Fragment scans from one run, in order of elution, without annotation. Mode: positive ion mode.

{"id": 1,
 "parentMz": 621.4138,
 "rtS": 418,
 "peak_list": [[94.0734, 56], [160.8414, 48], [163.1085, 61], [244.1683, 52], [306.6756, 65], [313.1729, 53], [314.1871, 100], [339.8452, 51], [537.3965, 57], [563.8434, 49], [578.4366, 48], [579.4484, 58], [618.4769, 65], [619.4078, 91]]}

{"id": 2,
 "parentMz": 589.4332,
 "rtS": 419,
 "peak_list": [[161.9413, 57], [183.0938, 63], [235.2474, 72], [238.1657, 54], [250.8724, 59], [279.1188, 53], [303.2657, 69], [339.0016, 53], [404.2071, 57], [426.0348, 60], [545.3756, 56], [551.4677, 56], [573.3542, 56], [587.5239, 100]]}

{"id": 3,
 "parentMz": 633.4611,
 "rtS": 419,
 "peak_list": [[114.0880, 20], [122.0896, 21], [148.9579, 27], [158.9609, 29], [181.0206, 23], [198.0856, 29], [250.8661, 22], [296.9044, 21], [331.2010, 23], [358.8269, 26], [364.9532, 20], [370.1887, 28], [591.4721, 20], [633.4625, 100]]}

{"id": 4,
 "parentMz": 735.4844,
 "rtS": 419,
 "peak_list": [[129.9991, 77], [182.8919, 85], [191.1195, 89], [265.9502, 87], [394.9213, 81], [415.1607, 89], [418.7738, 98], [430.7599, 96], [443.8497, 91], [459.3084, 81], [575.6393, 96], [607.9023, 77], [675.3724, 87], [680.4614, 100]]}

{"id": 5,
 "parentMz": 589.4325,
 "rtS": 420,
 "peak_list": [[133.0921, 18], [161.1366, 15], [397.3412, 16], [411.1428, 15], [523.3102, 16], [523.3785, 24], [526.0091, 21], [527.3703, 18], [543.3966, 15], [545.3563, 15], [547.3940, 17], [550.4625, 15], [586.7515, 20], [589.4240, 100]]}

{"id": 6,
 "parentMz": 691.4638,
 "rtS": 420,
 "peak_list": [[249.0218, 14], [270.1437, 14], [288.8078, 10], [313.1728, 18], [347.8163, 12], [434.7300, 10], [448.3172, 12], [456.1821, 11], [553.3878, 13], [576.7757, 11], [587.3784, 12], [645.4628, 14], [651.5384, 11], [691.4578, 100]]}

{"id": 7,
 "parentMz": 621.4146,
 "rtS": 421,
 "peak_list": [[144.1461, 21], [191.0945, 20], [254.9044, 24], [301.2790, 24], [311.2898, 23], [312.1648, 21], [313.1772, 42], [318.2426, 21], [345.0231, 20], [375.1949, 24], [471.4243, 23], [613.3757, 23], [619.4156, 21], [621.4138, 100]]}

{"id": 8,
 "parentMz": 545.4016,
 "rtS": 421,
 "peak_list": [[89.9155, 22], [107.9665, 15], [154.9712, 12], [171.1148, 12], [174.1194, 17], [271.2342, 11], [362.2581, 12], [363.1754, 13], [395.8587, 11], [466.2570, 14], [505.2918, 14], [506.0258, 15], [542.4426, 14], [545.3976, 100]]}

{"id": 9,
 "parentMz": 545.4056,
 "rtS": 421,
 "peak_list": [[81.9668, 83], [95.0837, 100], [107.0832, 84], [139.0542, 71], [159.0289, 75], [184.8891, 76], [330.8821, 83], [333.2106, 87], [337.2886, 70], [435.2825, 67], [438.9778, 64], [499.3503, 79], [523.9938, 67], [543.4620, 62]]}

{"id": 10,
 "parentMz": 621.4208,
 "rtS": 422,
 "peak_list": [[107.0503, 29], [175.0137, 35], [182.9672, 41], [259.9567, 31], [301.1480, 29], [313.1783, 72], [372.4472, 30], [449.1530, 28], [488.3721, 30], [490.7591, 41], [538.4023, 38], [610.8008, 28], [619.3926, 32], [621.4164, 100]]}

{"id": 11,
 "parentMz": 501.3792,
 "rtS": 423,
 "peak_list": [[119.0866, 10], [121.0955, 14], [201.1227, 12], [223.1235, 14], [313.9261, 11], [335.2596, 11], [374.2207, 11], [404.7357, 12], [417.2358, 13], [438.8823, 11], [457.3825, 15], [462.3379, 12], [499.3701, 11], [501.3741, 100]]}

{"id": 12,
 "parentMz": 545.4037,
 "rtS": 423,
 "peak_list": [[117.0924, 28], [209.0089, 25], [224.1057, 32], [289.1162, 22], [291.1979, 23], [338.2400, 22], [363.2216, 36], [395.9743, 28], [441.3543, 35], [457.7444, 26], [503.3841, 37], [522.0779, 32], [542.5024, 23], [545.3959, 100]]}

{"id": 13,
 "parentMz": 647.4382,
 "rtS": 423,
 "peak_list": [[154.9963, 71], [225.1378, 87], [266.7852, 81], [293.8430, 100], [323.1871, 75], [345.1087, 87], [362.7703, 75], [368.2040, 83], [395.7644, 77], [510.4330, 81], [594.8026, 94], [607.4610, 69], [619.4104, 77], [644.3503, 83]]}

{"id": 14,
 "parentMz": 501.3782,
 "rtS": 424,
 "peak_list": [[173.1361, 10], [185.1274, 9], [232.1741, 11], [264.1679, 10], [269.2125, 10], [270.1702, 10], [298.1609, 10], [313.1928, 9], [317.1822, 10], [334.7893, 11], [404.2755, 11], [449.8029, 10], [499.3934, 10], [501.3773, 100]]}

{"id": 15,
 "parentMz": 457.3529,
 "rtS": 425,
 "peak_list": [[133.8695, 10], [150.0872, 8], [158.9813, 8], [177.1504, 8], [190.9709, 8], [213.1584, 7], [220.9109, 7], [271.0837, 7], [292.7690, 8], [413.2526, 8], [416.3740, 8], [421.8136, 9], [455.4092, 10], [457.3497, 100]]}

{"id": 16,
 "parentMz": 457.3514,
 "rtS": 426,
 "peak_list": [[121.0624, 14], [150.1285, 9], [157.0821, 9], [159.1092, 10], [188.1537, 9], [236.1486, 10], [252.8906, 9], [267.1295, 9], [327.2102, 9], [333.6648, 9], [350.1626, 10], [397.2858, 11], [455.3240, 10], [457.3450, 100]]}

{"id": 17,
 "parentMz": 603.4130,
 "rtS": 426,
 "peak_list": [[198.1247, 22], [226.1211, 19], [233.2366, 18], [242.8418, 20], [244.8402, 19], [285.1933, 18], [318.1789, 20], [407.1693, 20], [527.2791, 18], [528.4361, 23], [563.4070, 17], [564.4194, 19], [601.4012, 25], [603.4060, 100]]}

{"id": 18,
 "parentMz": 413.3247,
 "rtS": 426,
 "peak_list": [[123.1187, 16], [135.1136, 16], [161.9892, 15], [184.0699, 14], [216.1706, 12], [230.0800, 14], [241.8905, 11], [282.1695, 14], [323.8131, 10], [324.2180, 7], [366.4106, 13], [384.2083, 11], [388.2607, 13], [413.3236, 100]]}

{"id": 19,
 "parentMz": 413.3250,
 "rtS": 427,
 "peak_list": [[134.0929, 10], [161.1342, 11], [163.1338, 9], [197.0923, 12], [250.1382, 9], [271.1754, 12], [277.7968, 9], [304.9489, 9], [312.2202, 14], [325.1577, 11], [327.2535, 10], [338.2433, 8], [361.2778, 11], [413.3244, 100]]}

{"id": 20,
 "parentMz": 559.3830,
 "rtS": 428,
 "peak_list": [[115.0765, 17], [131.0906, 15], [200.8657, 14], [251.0898, 17], [302.8254, 14], [312.8687, 15], [330.0861, 17], [340.2889, 15], [419.2258, 18], [461.2467, 16], [487.4972, 15], [519.3522, 17], [557.3395, 15], [559.3762, 100]]}

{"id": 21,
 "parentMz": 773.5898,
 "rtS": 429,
 "peak_list": [[163.0142, 22], [184.9756, 19], [199.9948, 16], [203.1484, 16], [219.1711, 51], [220.1776, 20], [297.2436, 20], [303.1797, 24], [506.3303, 20], [509.3324, 28], [511.3813, 17], [588.3097, 17], [715.5051, 21], [773.5826, 100]]}

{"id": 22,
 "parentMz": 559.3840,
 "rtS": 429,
 "peak_list": [[119.0799, 27], [138.1355, 25], [174.1247, 25], [242.8416, 24], [316.1759, 24], [326.1416, 26], [344.1991, 24], [445.5238, 25], [484.5393, 22], [497.3016, 25], [517.3446, 34], [529.6169, 23], [557.3484, 25], [559.3818, 100]]}

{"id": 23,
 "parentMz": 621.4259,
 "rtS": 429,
 "peak_list": [[167.0927, 68], [184.8916, 65], [201.7664, 62], [229.8083, 63], [242.9595, 72], [249.1317, 62], [249.1631, 59], [265.3141, 61], [340.3511, 69], [428.9766, 66], [571.6722, 76], [619.3862, 58], [619.4443, 100], [619.8887, 63]]}

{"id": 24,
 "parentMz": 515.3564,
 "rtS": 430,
 "peak_list": [[115.0166, 21], [134.1044, 29], [139.0611, 22], [143.0180, 35], [145.0100, 23], [165.1610, 22], [191.1578, 24], [206.9333, 21], [235.8550, 24], [247.2096, 29], [450.3260, 21], [473.7695, 25], [512.7686, 20], [515.3519, 100]]}

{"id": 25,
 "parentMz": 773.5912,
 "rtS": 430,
 "peak_list": [[114.8822, 26], [169.8751, 29], [171.0653, 29], [203.1338, 26], [203.9748, 30], [218.9448, 30], [219.1719, 100], [242.0916, 27], [285.2167, 26], [313.1784, 26], [355.2949, 25], [516.7877, 32], [693.9847, 30], [773.5859, 56]]}

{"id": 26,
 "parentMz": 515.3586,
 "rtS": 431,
 "peak_list": [[47.0134, 20], [97.0501, 29], [143.0205, 29], [143.8596, 33], [144.1390, 25], [187.1559, 32], [313.3055, 23], [331.8495, 28], [347.7238, 23], [413.3294, 24], [510.4730, 25], [513.4026, 28], [513.5085, 22], [515.3566, 100]]}

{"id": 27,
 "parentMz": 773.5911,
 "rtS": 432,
 "peak_list": [[108.0804, 35], [157.1046, 31], [163.1117, 32], [199.1122, 30], [203.1400, 50], [219.1721, 100], [270.2192, 41], [380.1734, 30], [383.1870, 28], [399.2040, 32], [455.3059, 28], [509.3135, 28], [609.4046, 28], [720.5458, 33]]}

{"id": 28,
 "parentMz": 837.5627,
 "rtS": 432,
 "peak_list": [[158.9662, 20], [223.0846, 23], [226.9558, 26], [302.1712, 20], [322.1642, 26], [430.7101, 24], [457.8632, 27], [463.6737, 23], [477.6900, 22], [547.6321, 24], [559.7668, 23], [566.0048, 21], [783.4420, 22], [837.5562, 100]]}

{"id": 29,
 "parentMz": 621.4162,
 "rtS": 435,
 "peak_list": [[227.2119, 20], [288.9908, 20], [308.1096, 21], [313.1839, 21], [322.7325, 27], [344.8496, 21], [394.9053, 20], [410.2881, 21], [543.6198, 21], [591.3508, 24], [604.3641, 23], [618.2463, 21], [619.4096, 24], [621.4150, 100]]}

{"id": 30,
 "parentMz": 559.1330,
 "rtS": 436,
 "peak_list": [[184.8883, 38], [207.0281, 38], [223.0966, 33], [225.0494, 35], [234.0218, 38], [263.7541, 38], [289.9052, 34], [301.1412, 38], [333.2180, 36], [420.3353, 46], [510.3159, 36], [521.3722, 46], [557.3540, 35], [559.1365, 100]]}

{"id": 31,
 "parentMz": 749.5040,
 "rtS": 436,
 "peak_list": [[66.9412, 22], [183.0831, 23], [199.0561, 26], [294.9186, 18], [346.7448, 20], [410.8731, 20], [425.3408, 18], [457.9955, 19], [485.3992, 21], [512.4449, 24], [537.4240, 25], [695.3549, 18], [712.4109, 23], [749.4940, 100]]}

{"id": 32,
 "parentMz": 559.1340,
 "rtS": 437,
 "peak_list": [[172.1034, 100], [184.8813, 82], [202.1261, 84], [207.0340, 78], [265.0197, 88], [266.9994, 90], [272.1239, 82], [284.8175, 96], [301.0655, 90], [367.9597, 88], [412.2180, 80], [444.2486, 80], [453.2291, 82], [466.4170, 78]]}

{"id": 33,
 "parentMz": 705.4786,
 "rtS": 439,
 "peak_list": [[123.0835, 18], [158.9743, 13], [159.0893, 13], [161.0964, 15], [226.9482, 13], [229.1490, 13], [250.1667, 15], [322.8650, 15], [447.9729, 15], [467.3801, 15], [551.3416, 13], [598.2879, 13], [627.3115, 15], [705.4774, 100]]}

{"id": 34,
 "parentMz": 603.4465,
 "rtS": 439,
 "peak_list": [[150.1263, 27], [174.0856, 30], [199.9276, 29], [236.8957, 26], [361.2932, 25], [417.4349, 27], [475.3571, 31], [483.3972, 26], [517.3768, 49], [518.3503, 24], [533.3528, 31], [561.4011, 27], [601.4029, 28], [603.4431, 100]]}

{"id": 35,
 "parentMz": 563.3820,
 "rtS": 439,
 "peak_list": [[159.9666, 30], [170.0986, 40], [171.0942, 29], [182.8839, 29], [220.9376, 39], [242.8451, 29], [249.0033, 29], [458.2000, 34], [530.3142, 30], [540.8439, 34], [561.3727, 56], [561.4178, 55], [561.4637, 27], [563.3774, 100]]}

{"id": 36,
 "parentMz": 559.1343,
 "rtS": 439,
 "peak_list": [[86.8619, 57], [173.0943, 72], [174.1118, 100], [174.1328, 75], [212.1049, 74], [231.2471, 57], [242.8482, 66], [295.1921, 75], [348.1584, 67], [349.1767, 77], [389.2496, 67], [463.2498, 75], [557.4480, 62], [557.4809, 92]]}

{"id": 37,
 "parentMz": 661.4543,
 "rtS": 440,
 "peak_list": [[97.0620, 19], [101.0595, 18], [178.1268, 16], [257.1788, 14], [327.0876, 14], [342.7242, 16], [439.1867, 29], [443.6738, 16], [495.2642, 22], [551.3204, 21], [603.1811, 16], [612.3765, 16], [621.2793, 14], [661.4463, 100]]}

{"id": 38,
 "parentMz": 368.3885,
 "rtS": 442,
 "peak_list": [[130.1603, 30], [142.9444, 24], [184.8784, 26], [198.1781, 27], [200.1951, 30], [223.1264, 23], [241.1484, 19], [256.2667, 21], [266.9998, 17], [306.2748, 20], [312.3199, 21], [313.3374, 17], [353.2649, 22], [368.3891, 100]]}

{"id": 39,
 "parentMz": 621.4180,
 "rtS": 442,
 "peak_list": [[120.9312, 33], [156.9451, 27], [168.9341, 48], [238.0859, 29], [240.9595, 29], [242.9593, 32], [259.2097, 26], [395.1271, 26], [409.1321, 26], [578.3233, 30], [618.4147, 54], [619.3834, 26], [619.4242, 29], [621.4120, 100]]}

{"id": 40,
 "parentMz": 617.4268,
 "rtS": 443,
 "peak_list": [[100.0694, 26], [107.9583, 25], [168.9368, 23], [240.9511, 35], [241.9680, 26], [280.2205, 25], [374.1973, 27], [456.8544, 24], [503.3255, 27], [577.3329, 27], [577.4529, 23], [578.3196, 45], [579.3279, 36], [617.4208, 100]]}

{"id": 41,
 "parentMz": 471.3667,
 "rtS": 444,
 "peak_list": [[119.0866, 17], [130.9221, 16], [170.9927, 16], [183.1154, 17], [184.8961, 15], [241.1422, 15], [256.1329, 15], [306.2574, 20], [353.1378, 18], [359.2230, 26], [401.3033, 17], [417.2398, 16], [469.2982, 17], [471.3627, 100]]}

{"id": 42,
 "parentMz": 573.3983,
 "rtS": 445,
 "peak_list": [[95.0896, 13], [114.0923, 13], [178.9326, 12], [190.9270, 14], [205.1936, 13], [234.1863, 15], [240.9557, 29], [419.2832, 13], [423.2376, 15], [437.7530, 12], [453.3051, 14], [487.4492, 13], [553.3531, 15], [573.3907, 100]]}

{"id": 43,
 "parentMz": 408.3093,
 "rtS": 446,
 "peak_list": [[108.0404, 31], [149.1403, 25], [150.0866, 47], [159.0943, 36], [186.1282, 25], [221.1752, 29], [249.0630, 23], [250.1767, 100], [251.1721, 30], [252.1762, 25], [266.1452, 25], [308.2080, 27], [309.2289, 23], [406.2066, 27]]}

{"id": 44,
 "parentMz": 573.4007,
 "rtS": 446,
 "peak_list": [[111.8983, 20], [222.9540, 23], [227.2032, 18], [240.2406, 17], [274.1896, 17], [311.2411, 17], [317.1505, 20], [329.1541, 17], [350.2525, 17], [409.1362, 22], [535.3861, 18], [571.3914, 22], [571.4735, 25], [573.3944, 100]]}

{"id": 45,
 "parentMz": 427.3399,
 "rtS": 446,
 "peak_list": [[100.0794, 18], [135.9247, 15], [137.1271, 14], [144.8833, 21], [184.8947, 17], [186.0820, 19], [186.1255, 18], [239.1313, 18], [244.2616, 18], [255.1369, 11], [267.1625, 11], [425.2178, 14], [425.3081, 17], [427.3369, 100]]}

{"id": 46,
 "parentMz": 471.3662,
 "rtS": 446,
 "peak_list": [[80.9501, 49], [149.0795, 44], [171.0865, 37], [184.1026, 34], [184.8839, 39], [199.1432, 37], [226.9452, 38], [243.2082, 38], [332.2234, 40], [425.5175, 35], [468.4178, 41], [469.3513, 39], [469.3876, 39], [471.3609, 100]]}

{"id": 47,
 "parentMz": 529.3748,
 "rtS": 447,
 "peak_list": [[132.0815, 10], [143.0126, 17], [171.9622, 9], [182.9942, 10], [215.0894, 10], [234.1770, 12], [248.1622, 9], [287.1490, 9], [439.3450, 9], [465.1665, 10], [514.5284, 9], [526.8956, 9], [527.4506, 9], [529.3702, 100]]}

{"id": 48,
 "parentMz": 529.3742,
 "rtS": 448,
 "peak_list": [[105.0070, 21], [115.0185, 22], [121.0976, 18], [133.1014, 22], [143.0137, 41], [161.0230, 19], [162.9509, 20], [188.0992, 23], [220.1572, 28], [491.3249, 22], [525.8179, 18], [527.4073, 21], [527.8281, 18], [529.3691, 100]]}

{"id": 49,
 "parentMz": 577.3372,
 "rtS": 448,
 "peak_list": [[168.9389, 34], [184.8866, 21], [192.1251, 23], [203.1827, 24], [221.0263, 27], [240.9551, 100], [242.9521, 55], [243.9536, 28], [337.2265, 26], [382.1630, 28], [497.2755, 26], [574.4153, 32], [575.3740, 29], [577.3451, 35]]}

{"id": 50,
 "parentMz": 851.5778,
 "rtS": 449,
 "peak_list": [[187.9982, 20], [252.0243, 21], [294.1260, 20], [301.1446, 25], [321.3217, 21], [339.2801, 25], [443.0030, 22], [466.1156, 20], [537.4013, 36], [538.4033, 30], [549.3662, 23], [609.5178, 25], [621.3781, 23], [851.5686, 100]]}

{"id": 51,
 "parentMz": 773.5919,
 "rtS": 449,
 "peak_list": [[118.8976, 26], [118.9758, 27], [119.0452, 29], [203.1454, 27], [219.1717, 100], [220.1773, 37], [237.1316, 25], [266.1644, 31], [277.0609, 29], [285.1935, 26], [342.1715, 29], [453.2707, 34], [538.4024, 26], [723.4714, 31]]}

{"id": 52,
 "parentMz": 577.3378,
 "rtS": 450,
 "peak_list": [[172.2157, 19], [178.9327, 19], [204.1431, 23], [237.1932, 18], [240.9594, 100], [242.9548, 25], [264.7055, 15], [346.7748, 15], [409.1432, 34], [410.1365, 29], [411.1501, 26], [467.6903, 19], [474.3036, 19], [535.3845, 17]]}

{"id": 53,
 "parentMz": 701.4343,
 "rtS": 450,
 "peak_list": [[149.0917, 30], [174.0726, 22], [181.9351, 20], [211.0310, 19], [228.1493, 18], [465.3731, 20], [499.2888, 19], [537.3976, 26], [598.2057, 21], [617.3985, 21], [645.3594, 100], [646.3544, 31], [699.4841, 35], [701.4360, 27]]}

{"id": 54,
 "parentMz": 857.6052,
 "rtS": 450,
 "peak_list": [[143.0159, 55], [161.0258, 34], [316.1059, 36], [345.2642, 30], [367.2386, 30], [498.2042, 36], [537.3848, 92], [539.3884, 31], [576.5667, 29], [690.4316, 29], [754.5720, 32], [755.3722, 36], [755.5000, 100], [756.5007, 94]]}

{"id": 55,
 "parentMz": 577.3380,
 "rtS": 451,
 "peak_list": [[164.9516, 17], [168.9348, 26], [223.9597, 15], [240.9564, 100], [242.9606, 47], [409.1487, 49], [409.1840, 15], [410.1490, 19], [538.4214, 21], [553.4142, 15], [557.4577, 14], [574.4091, 26], [575.3323, 18], [575.3741, 16]]}

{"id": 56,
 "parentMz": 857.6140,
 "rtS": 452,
 "peak_list": [[183.9433, 23], [184.8866, 21], [233.0729, 24], [330.1082, 22], [345.2345, 22], [456.7997, 22], [537.3887, 31], [727.5055, 28], [755.4993, 100], [756.4796, 27], [756.4994, 42], [756.5850, 25], [757.6092, 22], [758.5266, 23]]}

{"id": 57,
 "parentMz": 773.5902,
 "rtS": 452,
 "peak_list": [[123.1167, 12], [127.0298, 13], [133.0878, 12], [163.1083, 14], [216.9823, 11], [219.1733, 100], [220.1755, 20], [221.9655, 11], [291.1742, 14], [304.1712, 11], [511.7110, 11], [537.3892, 24], [629.0529, 14], [773.5828, 53]]}

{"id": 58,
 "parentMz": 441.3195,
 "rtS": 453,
 "peak_list": [[105.0682, 25], [110.1199, 20], [120.0856, 19], [135.9827, 20], [137.1247, 18], [173.1336, 20], [210.1239, 23], [216.0392, 20], [245.2175, 24], [260.2468, 28], [266.1548, 21], [393.3171, 24], [403.3912, 20], [441.3173, 100]]}

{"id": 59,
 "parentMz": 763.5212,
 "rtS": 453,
 "peak_list": [[185.9028, 11], [222.9438, 15], [227.0951, 12], [230.1074, 11], [247.1506, 14], [249.1605, 16], [250.1776, 17], [252.0655, 12], [281.1243, 13], [485.4080, 13], [537.4019, 23], [538.4103, 21], [597.3000, 12], [763.5172, 100]]}

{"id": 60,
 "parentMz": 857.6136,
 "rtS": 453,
 "peak_list": [[133.0900, 35], [143.0158, 50], [157.1596, 32], [191.1443, 32], [199.8910, 30], [219.1690, 41], [323.1941, 30], [433.2711, 32], [490.1687, 43], [635.3682, 31], [755.4931, 57], [756.5040, 100], [757.5120, 47], [857.6014, 37]]}

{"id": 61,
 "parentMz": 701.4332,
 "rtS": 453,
 "peak_list": [[184.1136, 54], [185.1085, 56], [199.1516, 57], [199.1712, 55], [228.1491, 70], [232.0287, 62], [261.0201, 68], [265.9243, 65], [537.3870, 79], [645.3560, 62], [646.3542, 54], [646.3900, 87], [698.4720, 67], [699.4736, 100]]}

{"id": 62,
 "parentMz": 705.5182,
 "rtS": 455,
 "peak_list": [[115.0702, 32], [165.0666, 40], [167.1393, 44], [192.0535, 33], [235.1589, 37], [255.1813, 42], [308.1656, 31], [387.2499, 50], [537.3932, 46], [590.2868, 32], [646.3665, 100], [658.4518, 36], [702.4195, 41], [703.4822, 36]]}

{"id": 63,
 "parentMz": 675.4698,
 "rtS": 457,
 "peak_list": [[101.0675, 15], [148.0799, 11], [163.1110, 15], [213.1062, 12], [267.9893, 13], [289.0823, 12], [300.2370, 11], [317.1575, 14], [392.1220, 12], [537.3915, 48], [538.3958, 30], [547.0131, 16], [639.5342, 12], [675.4601, 100]]}

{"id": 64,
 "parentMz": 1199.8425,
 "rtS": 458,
 "peak_list": [[247.8520, 5], [333.1164, 5], [352.8713, 5], [369.1937, 5], [493.5367, 6], [535.4003, 6], [537.3917, 100], [538.3979, 54], [539.3923, 18], [683.9966, 5], [685.4310, 26], [686.4285, 14], [941.9482, 5], [1197.7406, 5]]}

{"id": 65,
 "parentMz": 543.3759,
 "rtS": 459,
 "peak_list": [[54.0058, 28], [75.9197, 30], [95.1011, 34], [105.0742, 39], [197.1353, 27], [215.1272, 28], [218.9857, 43], [224.9911, 28], [359.9397, 32], [403.1469, 54], [406.1217, 28], [499.4212, 28], [540.3927, 100], [541.4204, 38]]}

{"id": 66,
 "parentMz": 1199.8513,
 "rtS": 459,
 "peak_list": [[259.1677, 4], [282.9423, 4], [401.1313, 5], [465.6599, 4], [509.3761, 4], [529.1912, 4], [537.3926, 100], [538.3977, 41], [539.3993, 5], [681.2397, 4], [684.4332, 4], [685.4323, 25], [686.4279, 11], [934.5458, 5]]}

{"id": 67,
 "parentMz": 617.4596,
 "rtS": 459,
 "peak_list": [[168.9371, 31], [170.9320, 17], [180.9500, 18], [186.9422, 27], [220.9729, 15], [240.9570, 100], [241.9555, 27], [242.9560, 47], [329.0987, 22], [409.1464, 50], [411.1426, 34], [577.3351, 58], [579.3304, 52], [617.4518, 35]]}

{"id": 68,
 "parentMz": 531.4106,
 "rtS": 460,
 "peak_list": [[96.9188, 16], [105.0008, 91], [109.0987, 17], [110.0112, 19], [122.0917, 17], [143.0151, 100], [143.0488, 27], [144.0243, 30], [161.0267, 28], [163.1465, 20], [169.1936, 19], [253.1978, 17], [487.3375, 25], [529.3873, 54]]}

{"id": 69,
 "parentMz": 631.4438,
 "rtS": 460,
 "peak_list": [[114.0943, 10], [155.0432, 11], [170.8598, 8], [227.9595, 11], [285.0091, 9], [286.2498, 11], [299.0618, 9], [337.2702, 9], [361.0697, 9], [446.8190, 10], [590.0155, 13], [615.9667, 9], [629.5013, 10], [631.4370, 100]]}

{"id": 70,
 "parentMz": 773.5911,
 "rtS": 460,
 "peak_list": [[119.0474, 8], [143.0181, 8], [143.8882, 6], [161.1165, 7], [186.1388, 7], [201.9928, 8], [203.1408, 7], [219.1723, 100], [220.1748, 9], [230.9867, 6], [260.1716, 7], [455.2873, 8], [715.4977, 9], [773.5804, 34]]}

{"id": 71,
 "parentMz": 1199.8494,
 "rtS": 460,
 "peak_list": [[214.9667, 5], [219.1600, 4], [402.2923, 5], [537.3896, 100], [538.3951, 53], [539.3955, 25], [540.3930, 11], [551.3083, 4], [675.3460, 5], [677.4011, 6], [685.4324, 27], [685.4974, 5], [686.4290, 15], [687.4627, 6]]}

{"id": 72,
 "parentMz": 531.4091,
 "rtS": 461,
 "peak_list": [[105.0000, 36], [105.9985, 21], [111.1184, 13], [113.1332, 12], [115.0216, 25], [133.0716, 14], [135.0882, 13], [135.1160, 18], [143.0148, 100], [144.0173, 21], [161.0238, 14], [203.1827, 14], [528.3723, 13], [529.4076, 58]]}

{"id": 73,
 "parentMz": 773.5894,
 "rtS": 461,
 "peak_list": [[101.0814, 17], [108.0762, 13], [145.0965, 15], [163.1062, 22], [219.1730, 100], [220.1806, 15], [303.1705, 13], [319.1099, 15], [397.2186, 15], [455.2898, 17], [509.3293, 13], [512.3500, 13], [715.5058, 14], [773.5839, 91]]}

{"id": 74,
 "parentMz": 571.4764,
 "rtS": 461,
 "peak_list": [[115.0229, 22], [133.0280, 22], [135.1113, 24], [143.0154, 100], [144.0213, 37], [173.1335, 21], [190.1686, 21], [203.1827, 21], [301.2827, 23], [425.4596, 27], [486.8559, 29], [555.4757, 23], [569.5726, 34], [569.8659, 21]]}

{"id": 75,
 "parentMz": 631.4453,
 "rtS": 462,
 "peak_list": [[173.1335, 28], [203.9324, 44], [226.0374, 27], [240.1478, 31], [265.2009, 42], [275.0634, 28], [285.0187, 56], [287.0485, 29], [299.0620, 34], [341.0237, 36], [536.3584, 27], [627.8546, 29], [628.5381, 40], [631.4369, 100]]}

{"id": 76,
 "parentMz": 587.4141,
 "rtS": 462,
 "peak_list": [[123.0989, 8], [167.0388, 7], [175.1270, 8], [176.1504, 8], [185.1003, 8], [227.0830, 7], [249.1602, 7], [377.1678, 9], [388.2687, 7], [529.3243, 8], [543.4574, 7], [583.3291, 8], [585.4247, 9], [587.4112, 100]]}

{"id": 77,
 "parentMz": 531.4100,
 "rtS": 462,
 "peak_list": [[104.9991, 100], [106.9923, 16], [109.0997, 16], [111.1100, 16], [115.0193, 33], [123.0194, 19], [123.1323, 20], [135.0095, 20], [143.0157, 95], [147.1149, 16], [265.1781, 16], [325.2223, 16], [529.3459, 17], [529.4089, 39]]}

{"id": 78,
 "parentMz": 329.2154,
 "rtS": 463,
 "peak_list": [[120.9278, 38], [128.9776, 28], [132.9923, 31], [139.0002, 31], [144.9383, 37], [162.9357, 100], [162.9584, 31], [163.9381, 33], [164.9304, 36], [180.9498, 51], [182.9439, 91], [220.9729, 31], [221.9919, 35], [232.8599, 31]]}

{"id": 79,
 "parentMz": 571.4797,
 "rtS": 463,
 "peak_list": [[109.1008, 35], [143.0164, 100], [144.0220, 32], [149.1279, 24], [151.1081, 23], [167.0671, 26], [171.1280, 25], [257.1307, 23], [299.2788, 23], [508.3167, 25], [512.6788, 24], [569.3765, 26], [569.4779, 28], [571.4758, 27]]}

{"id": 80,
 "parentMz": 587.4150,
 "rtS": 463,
 "peak_list": [[109.0987, 14], [143.0229, 12], [164.1472, 13], [208.1377, 15], [211.2621, 12], [240.0799, 16], [335.2337, 13], [397.3812, 12], [443.2919, 12], [453.4573, 13], [547.4006, 13], [569.2530, 13], [585.4962, 16], [587.4124, 100]]}

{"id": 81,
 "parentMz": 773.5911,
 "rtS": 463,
 "peak_list": [[160.1277, 18], [163.1074, 20], [164.9872, 18], [178.9990, 18], [180.9810, 19], [194.9994, 17], [201.0491, 18], [219.1725, 100], [220.1748, 44], [292.1664, 16], [498.3248, 17], [771.5490, 19], [771.5917, 24], [773.5806, 77]]}

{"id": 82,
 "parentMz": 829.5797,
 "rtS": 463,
 "peak_list": [[115.0231, 29], [143.0217, 26], [184.8810, 28], [317.0616, 25], [438.2150, 28], [512.3904, 26], [582.3871, 28], [612.3956, 26], [613.4106, 26], [717.4380, 32], [754.4990, 32], [755.4924, 100], [756.4937, 58], [757.5130, 30]]}

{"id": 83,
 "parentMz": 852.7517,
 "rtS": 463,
 "peak_list": [[97.1050, 21], [115.0188, 22], [143.0152, 100], [156.1431, 20], [247.8940, 22], [255.0190, 19], [284.0014, 20], [299.1101, 19], [338.3461, 55], [347.2191, 34], [515.4045, 19], [537.3912, 40], [755.4862, 42], [779.4748, 19]]}

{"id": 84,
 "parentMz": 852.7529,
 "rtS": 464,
 "peak_list": [[115.0179, 38], [143.0143, 100], [161.0238, 47], [163.1567, 29], [187.8454, 25], [292.1971, 26], [324.2145, 26], [329.2111, 51], [336.3279, 26], [400.0480, 33], [512.3680, 25], [625.3983, 25], [661.9136, 31], [755.4912, 46]]}

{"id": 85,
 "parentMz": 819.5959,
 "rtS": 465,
 "peak_list": [[143.0127, 57], [227.0260, 55], [305.1889, 69], [306.1736, 64], [510.3472, 65], [511.3603, 51], [537.3902, 78], [568.4183, 98], [568.4473, 67], [600.3946, 79], [759.5215, 60], [772.5750, 53], [773.5549, 64], [773.6028, 100]]}

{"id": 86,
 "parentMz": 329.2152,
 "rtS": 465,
 "peak_list": [[76.0273, 37], [116.9316, 41], [136.9358, 64], [146.9375, 30], [160.9220, 29], [162.9342, 100], [168.9297, 29], [180.9390, 55], [188.9353, 32], [202.9652, 29], [222.9996, 31], [233.0157, 30], [234.9542, 32], [234.9908, 32]]}

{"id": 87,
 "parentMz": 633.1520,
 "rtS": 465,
 "peak_list": [[105.0742, 21], [208.0286, 21], [223.9385, 23], [225.0467, 32], [281.0511, 25], [301.0373, 25], [301.0650, 43], [342.1050, 23], [351.7212, 28], [358.0598, 24], [585.4373, 21], [589.4451, 25], [631.4393, 80], [633.1513, 100]]}

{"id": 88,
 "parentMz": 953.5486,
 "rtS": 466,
 "peak_list": [[143.0154, 55], [163.1086, 100], [164.1177, 47], [205.1207, 45], [537.3939, 71], [563.2202, 95], [564.2145, 66], [619.2828, 50], [620.3018, 94], [621.2768, 62], [675.3411, 78], [712.2820, 49], [731.4103, 56], [732.4282, 49]]}

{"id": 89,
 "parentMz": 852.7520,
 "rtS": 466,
 "peak_list": [[99.0327, 16], [115.0167, 22], [117.0169, 19], [143.0145, 100], [208.1377, 15], [241.3058, 15], [249.1318, 14], [319.2995, 22], [329.2126, 27], [337.1016, 23], [537.3912, 16], [755.4897, 41], [808.0074, 15], [830.5472, 14]]}

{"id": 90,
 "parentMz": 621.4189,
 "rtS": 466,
 "peak_list": [[168.9336, 27], [170.9321, 30], [222.9558, 31], [224.9486, 25], [240.9541, 74], [241.9570, 35], [242.9557, 100], [243.9598, 26], [409.1498, 45], [411.1361, 70], [577.3343, 69], [579.3312, 68], [619.4059, 29], [621.4130, 64]]}

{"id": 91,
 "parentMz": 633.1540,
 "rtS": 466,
 "peak_list": [[97.1167, 13], [111.1204, 13], [199.2019, 16], [255.1587, 14], [268.8335, 15], [283.0547, 18], [299.0548, 20], [300.1021, 14], [307.0132, 13], [355.0661, 16], [426.3012, 13], [555.9725, 14], [631.4365, 25], [633.1448, 100]]}

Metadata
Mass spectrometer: maXis
Study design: A library of known pharmacologically active compounds was pooled by plate row and analysed by LC-MS/MS to build reference spectra for a spectral library. Each run holds a pool of compounds from one library stock plate, with no biological comparison.
Run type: standard
Dose: 10 µM
Extract: methanol
Study: NIH Pharmacologically Active Library
